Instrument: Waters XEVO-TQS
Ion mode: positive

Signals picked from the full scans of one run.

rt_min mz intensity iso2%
7.95 141.463 5.2e6 -
7.95 199.516 4.7e6 -
7.95 123.670 4.1e6 -
7.99 87.571 4.0e6 -
8.00 127.958 5.3e6 -
8.00 116.117 3.9e6 -
8.02 198.812 4.3e6 -
8.02 190.811 4.1e6 -
8.02 128.150 3.9e6 -
8.09 180.442 4.8e6 -
8.09 127.702 4.2e6 -
8.14 123.798 4.0e6 -
8.14 178.970 3.9e6 -
8.15 97.876 5.0e6 -
8.15 157.337 5.0e6 -
8.17 61.201 4.5e6 -
8.17 99.988 3.9e6 -
8.19 199.516 4.1e6 -
8.19 100.052 4.1e6 -
8.19 96.340 4.0e6 -
8.19 99.924 4.0e6 -
8.20 98.324 4.3e6 -
8.22 127.894 4.4e6 -
8.22 165.273 4.3e6 -
8.22 118.165 4.2e6 -
8.25 300.516 4.3e6 -
8.27 199.004 4.3e6 -
8.29 300.964 6.0e6 -
8.29 88.019 4.7e6 -
8.29 123.798 4.0e6 -
8.30 96.276 4.7e6 -
8.32 179.034 4.4e6 -
8.34 115.797 4.9e6 -
8.34 60.561 4.2e6 -
8.34 142.615 4.0e6 -
8.37 118.870 4.4e6 -
8.39 60.881 6.0e6 -
8.39 192.539 4.2e6 -
8.42 124.118 4.2e6 -
8.42 178.970 3.9e6 -
